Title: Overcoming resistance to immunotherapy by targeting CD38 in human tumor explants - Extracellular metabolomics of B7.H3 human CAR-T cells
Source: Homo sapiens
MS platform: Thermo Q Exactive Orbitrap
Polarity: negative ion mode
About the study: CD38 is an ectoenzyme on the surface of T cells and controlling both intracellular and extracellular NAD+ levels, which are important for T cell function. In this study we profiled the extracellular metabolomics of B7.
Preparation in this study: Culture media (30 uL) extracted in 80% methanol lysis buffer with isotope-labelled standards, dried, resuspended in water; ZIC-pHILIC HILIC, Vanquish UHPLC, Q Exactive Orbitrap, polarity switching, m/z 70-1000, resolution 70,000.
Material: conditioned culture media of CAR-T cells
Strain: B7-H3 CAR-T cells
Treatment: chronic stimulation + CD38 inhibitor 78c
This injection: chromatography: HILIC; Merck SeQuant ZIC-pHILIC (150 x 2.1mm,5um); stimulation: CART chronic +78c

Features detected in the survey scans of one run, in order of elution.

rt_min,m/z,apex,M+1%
1.79,485.133,4.6e5,-
1.79,223.170,3.6e5,-
1.79,230.090,3.5e5,-
1.81,239.059,2.8e6,-
1.81,269.211,2.3e6,22
1.81,225.186,8.1e5,-
1.81,240.059,4.5e5,-
1.81,311.133,4.4e5,-
1.81,248.079,4.3e5,-
1.81,283.228,3.8e5,-
1.81,328.162,3.8e5,-
1.81,291.196,3.5e5,-
1.83,271.227,1.8e6,22
1.83,231.069,1.7e6,15
1.83,223.028,1.5e6,-
1.83,132.057,7.6e5,-
1.83,257.175,7.6e5,-
1.83,335.222,7.4e5,-
1.83,377.199,7.3e5,-
1.83,280.621,7.1e5,-
1.83,333.207,7.0e5,-
1.83,299.258,6.9e5,-
1.83,315.254,6.5e5,-
1.83,243.196,6.4e5,-
1.83,163.062,5.5e5,-
1.83,245.048,5.3e5,-
1.83,205.159,4.9e5,-
1.83,154.947,4.9e5,-
1.83,401.087,4.8e5,-
1.83,255.126,4.8e5,-
1.83,365.200,4.8e5,-
1.83,295.227,4.7e5,-
1.83,337.238,4.6e5,-
1.83,122.036,4.6e5,-
1.83,267.106,4.2e5,-
1.83,267.196,4.1e5,-
1.83,216.074,3.7e5,-
1.83,255.069,3.7e5,-
1.83,381.080,3.6e5,-
1.83,123.056,3.5e5,-
1.83,321.243,3.4e5,-
1.83,134.036,3.3e5,-
1.83,124.051,3.2e5,-
1.83,154.087,2.8e5,-
1.85,199.170,2.8e6,17
1.85,216.124,1.6e6,-
1.85,285.043,8.1e5,-
1.85,584.357,8.0e5,-
1.85,197.154,7.8e5,-
1.85,241.180,6.5e5,-
1.85,361.238,6.3e5,-
1.85,221.154,6.2e5,-
1.85,274.047,5.4e5,-
1.85,265.181,4.9e5,-
1.85,371.015,4.1e5,-
1.85,347.161,3.2e5,-
1.85,846.590,3.2e5,-
1.87,329.170,1.1e6,47
1.87,556.326,6.4e5,-
1.87,375.218,5.4e5,-
1.87,258.920,4.1e5,-
1.87,195.139,3.9e5,-
1.87,261.149,3.9e5,-
1.87,283.191,3.3e5,-
1.87,271.027,2.9e5,-
1.89,257.048,2.5e6,15
1.89,377.233,1.1e6,28
1.89,263.004,6.5e5,-
1.89,313.238,5.6e5,-
1.89,280.637,4.7e5,-
1.89,285.206,4.6e5,-
1.89,549.102,3.2e5,-
1.89,281.175,3.0e5,-
1.91,185.154,1.7e6,-
1.91,329.233,1.3e6,-
1.91,412.170,8.8e5,-
1.91,351.217,7.5e5,-
1.91,379.249,6.6e5,-
1.91,211.134,3.0e5,-
1.93,231.033,3.1e6,-
1.93,213.022,2.7e6,-
1.93,272.124,1.7e6,-
1.93,351.184,1.3e6,-
1.93,281.560,1.2e6,-
1.93,351.127,9.7e5,-
1.93,167.107,5.1e5,-
1.93,215.165,4.9e5,-
1.95,631.253,2.1e6,34
1.95,149.009,1.6e6,-
1.95,290.996,1.4e6,-
1.95,353.233,1.1e6,-
1.95,501.216,1.0e6,-
1.95,347.107,8.7e5,-
1.95,396.087,7.8e5,-
1.95,118.037,7.6e5,-
1.95,356.076,7.6e5,-
1.95,175.088,7.2e5,-
1.95,187.134,5.9e5,-
1.95,169.123,5.6e5,-
1.96,483.169,2.9e6,20
1.96,659.284,1.9e6,37
1.96,385.075,1.8e6,-
1.96,166.040,1.7e6,-
1.96,227.038,1.2e6,-
1.98,705.148,1.2e6,-
1.98,74.356,6.5e5,-
1.98,72.277,5.5e5,-
2.00,74.005,2.2e6,-
2.00,172.142,1.4e6,-
2.00,158.028,1.4e6,-
2.00,369.068,1.1e6,-
2.00,99.986,1.0e6,-
2.00,329.648,9.5e5,-
2.00,71.991,5.5e5,-
2.02,83.274,2.5e6,-
2.02,74.246,2.0e6,-
2.02,74.245,1.4e6,-
2.02,544.178,1.3e6,-
2.02,76.003,7.0e5,-
2.02,72.999,6.6e5,-
2.02,91.739,5.8e5,-
2.04,174.038,1.6e6,-
2.04,149.043,1.5e6,-
2.04,395.066,5.8e5,-
2.06,228.126,1.4e6,-
2.06,155.107,1.1e6,-
2.06,365.215,8.7e5,-
2.08,277.017,3.1e6,-
2.08,305.096,2.9e6,23
2.08,141.092,1.4e6,-
2.08,615.233,5.4e5,-
2.10,323.107,1.2e6,-
2.10,190.033,1.1e6,-
2.10,233.092,1.0e6,-
2.10,128.017,9.2e5,-
2.10,287.086,8.7e5,-
2.10,663.194,6.2e5,-
2.10,172.007,5.8e5,-
2.10,507.056,5.4e5,-
2.10,140.071,5.1e5,-
2.12,185.097,2.3e6,-
2.12,143.071,1.4e6,-
2.12,521.104,1.3e6,-
2.12,242.176,1.2e6,-
2.12,495.126,1.1e6,-
2.12,329.094,9.6e5,-
2.12,356.077,7.7e5,-
2.12,361.114,4.2e5,-
2.14,514.284,2.6e6,30
2.14,347.243,1.7e6,21
2.14,188.006,1.0e6,-
2.14,168.103,8.0e5,-
2.14,170.073,7.0e5,-
2.14,319.228,6.9e5,-
2.14,165.103,4.1e5,-
2.14,159.084,3.4e5,-
2.16,107.050,2.5e6,-
2.16,319.075,1.1e6,-
2.16,242.013,9.0e5,-
2.16,159.102,8.8e5,-
2.16,613.154,5.9e5,-
2.16,173.118,5.8e5,-
2.16,294.179,5.5e5,-
2.16,180.030,4.5e5,-
2.16,264.984,4.3e5,-
2.16,317.212,3.9e5,-
2.16,230.012,3.8e5,-
2.17,506.160,2.5e6,25
2.17,349.086,1.8e6,22
2.17,171.102,1.7e6,-
2.17,301.121,1.1e6,-
2.17,487.121,9.6e5,-
2.17,195.113,8.9e5,-
2.17,196.097,8.0e5,-
2.17,127.076,7.6e5,-
2.17,461.142,6.2e5,-
2.17,142.100,5.9e5,-
2.17,155.086,5.5e5,-
2.17,221.154,4.6e5,-
2.17,190.051,3.7e5,-
2.17,283.191,3.7e5,-
2.17,285.126,3.6e5,-
2.17,480.144,3.2e5,-
2.17,215.082,3.1e5,-
2.17,207.041,2.9e5,-
2.17,201.067,2.8e5,-
2.17,210.040,2.8e5,-
2.19,504.147,3.0e6,24
2.19,714.182,2.8e6,37
2.19,248.092,2.5e6,14
2.19,464.301,2.3e6,27
2.19,178.087,1.9e6,-
2.19,245.129,1.8e6,-
2.19,538.131,1.7e6,27
2.19,297.134,1.5e6,-
2.19,391.124,1.4e6,23
2.19,152.108,1.4e6,-
2.19,684.219,9.6e5,-
2.19,157.087,8.8e5,-
2.19,255.630,8.5e5,-
2.19,372.100,8.2e5,-
2.19,208.043,7.8e5,-
2.19,464.186,7.4e5,-
2.19,231.589,6.8e5,-
2.19,167.071,6.5e5,-
2.19,145.087,6.3e5,-
2.19,386.208,6.1e5,-
2.19,273.170,6.1e5,-
2.19,203.558,5.6e5,-
2.19,232.625,5.5e5,-
2.19,298.137,5.2e5,-
2.19,511.102,5.1e5,-
2.19,185.027,4.6e5,-
2.19,147.056,4.6e5,-
2.19,236.038,4.6e5,-
2.19,186.092,4.5e5,-
2.19,170.118,4.4e5,-
2.19,154.087,4.4e5,-
2.19,408.123,4.1e5,-
2.19,257.175,4.1e5,-
2.19,529.165,3.9e5,-
2.19,462.285,3.7e5,-
2.19,178.027,3.6e5,-
2.19,238.127,3.4e5,-
2.19,190.145,3.4e5,-
2.19,512.267,3.2e5,-
2.19,213.077,3.2e5,-
2.19,79.957,3.2e5,-
2.19,91.040,3.1e5,-
2.19,297.243,3.0e5,-
2.19,415.067,3.0e5,-
2.19,175.025,2.9e5,-
2.21,145.052,3.0e6,-
2.21,121.052,2.4e6,-
2.21,171.067,2.3e6,-
2.21,148.051,1.8e6,-
2.21,157.052,1.8e6,-
2.21,163.062,1.6e6,-
2.21,131.036,1.6e6,-
2.21,118.041,1.5e6,-
2.21,159.067,1.4e6,-
2.21,174.056,1.3e6,-
2.21,215.092,1.3e6,-
2.21,473.204,1.2e6,-
2.21,133.052,1.2e6,-
2.21,175.062,1.2e6,-
2.21,122.036,1.0e6,-
2.21,147.067,9.5e5,-
2.21,189.078,9.5e5,-
2.21,200.093,8.8e5,-
2.21,130.041,8.7e5,-
2.21,120.056,8.6e5,-
2.21,134.036,7.7e5,-
2.21,477.118,7.7e5,-
2.21,186.078,7.7e5,-
2.21,149.061,7.4e5,-
2.21,150.067,7.3e5,-
2.21,162.067,6.9e5,-
2.21,187.062,6.1e5,-
2.21,144.056,5.9e5,-
2.21,119.025,5.8e5,-
2.21,216.089,5.7e5,-
2.21,105.046,5.7e5,-
2.21,213.124,5.5e5,-
2.21,154.022,5.2e5,-
2.21,146.072,5.1e5,-
2.21,210.078,5.0e5,-
2.21,212.093,4.9e5,-
2.21,185.082,4.7e5,-
2.21,201.078,4.4e5,-
2.21,179.057,4.3e5,-
2.21,161.046,4.2e5,-
2.21,230.639,4.1e5,-
2.21,548.146,4.0e5,-
2.21,174.067,3.9e5,-
2.21,124.051,3.8e5,-
2.21,263.067,3.7e5,-
2.21,361.223,3.5e5,-
2.21,225.089,3.3e5,-
2.21,183.067,3.2e5,-
2.21,329.124,3.1e5,-
2.21,317.114,2.9e5,-
2.23,236.092,1.2e6,-
2.23,588.177,6.9e5,-
2.23,571.151,4.1e5,-
2.25,153.029,4.4e5,-
2.25,407.077,4.4e5,-
2.27,202.108,2.9e6,11
2.27,135.050,7.0e5,-
2.27,207.012,5.3e5,-
2.29,226.018,1.8e6,-
2.29,391.081,1.3e6,16
2.29,135.060,5.9e5,-
2.29,152.054,3.8e5,-
2.35,107.061,2.8e6,8
2.35,166.070,9.4e5,-
2.37,112.985,1.2e6,-
2.37,144.045,1.1e6,-
2.37,136.053,9.1e5,-
2.37,135.051,8.4e5,-
2.37,138.056,7.2e5,-
2.37,133.041,7.0e5,-
2.37,135.063,4.7e5,-
2.37,115.003,4.3e5,-
2.37,497.092,3.8e5,-
2.39,253.046,7.0e5,-
2.39,137.108,6.2e5,-
2.39,191.082,4.7e5,-
2.39,122.044,4.3e5,-
2.39,177.075,2.8e5,-
2.40,259.033,1.3e6,10
2.40,132.056,1.2e6,-
2.40,145.052,1.2e6,-
2.40,232.924,1.0e6,-
2.40,129.061,8.9e5,-
2.40,163.062,7.8e5,-
2.40,129.051,6.9e5,-
2.40,139.051,6.9e5,-
2.40,148.051,5.7e5,-
2.40,229.023,5.6e5,-
2.40,159.067,5.3e5,-
2.40,152.035,5.1e5,-
2.40,491.105,4.3e5,31
2.40,95.025,4.0e5,-
2.40,134.048,3.7e5,-
2.40,108.045,3.4e5,-
2.40,137.063,3.3e5,-
2.40,122.967,3.2e5,-
2.40,128.071,3.0e5,-
2.42,123.045,6.7e5,-
2.42,145.014,6.6e5,-
2.42,140.035,3.3e5,-
2.44,199.007,1.4e6,10
2.44,167.046,7.1e5,-
2.44,150.043,5.5e5,-
2.44,419.003,3.3e5,-
2.46,107.061,3.1e6,-
2.46,125.024,2.6e6,7
2.46,176.071,2.3e6,-
2.46,174.056,1.6e6,14
2.46,137.035,5.6e5,-
2.46,212.093,4.8e5,-
2.46,182.082,4.1e5,-
2.46,347.018,3.1e5,-
2.48,167.119,3.0e6,12
2.48,135.052,6.7e5,-
2.50,162.894,7.9e5,-
2.50,160.897,6.4e5,-
2.50,206.082,4.7e5,-
2.52,149.001,1.8e6,-
2.52,116.907,1.7e6,-
2.52,118.904,1.6e6,-
2.52,136.053,7.3e5,-
2.52,184.025,5.6e5,-
2.52,138.019,3.1e5,-
2.54,184.098,6.2e5,-
2.54,113.024,5.1e5,-
2.54,232.064,4.7e5,-
2.54,122.025,4.6e5,-
2.54,137.024,3.6e5,-
2.54,151.040,3.3e5,-
2.56,76.970,1.4e6,-
2.56,228.033,6.9e5,-
2.58,171.012,2.1e6,9
2.58,92.021,6.4e5,-
2.58,93.019,5.1e5,-
2.62,74.991,6.8e5,-
2.62,93.001,4.3e5,-
2.62,92.025,3.3e5,-
2.64,115.040,1.0e6,-
2.64,132.057,1.0e6,-
2.64,241.073,7.8e5,13
2.64,171.067,6.4e5,-
2.64,154.947,5.2e5,-
2.64,163.062,5.0e5,-
2.64,157.052,4.7e5,-
2.64,133.052,4.0e5,-
2.64,172.098,3.3e5,-
2.64,169.014,2.9e5,-
2.65,232.924,5.5e5,-
2.65,335.223,3.5e5,-
2.65,153.103,2.9e5,-
2.67,187.025,2.8e5,-
2.69,131.071,1.2e6,8
2.69,165.055,8.3e5,-
2.69,239.019,6.1e5,-
2.69,83.014,5.6e5,-
2.69,355.064,3.3e5,-
2.71,129.019,1.8e6,6
2.71,321.091,4.8e5,24
2.71,393.041,3.8e5,28
2.71,311.041,3.1e5,-
2.73,169.062,3.5e5,-
2.73,194.905,2.9e5,-
2.75,154.998,9.4e5,-
2.75,209.093,4.3e5,-
2.75,214.048,4.1e5,-
2.77,74.025,7.8e5,-
2.83,154.051,2.1e6,-
2.83,204.051,3.2e5,-
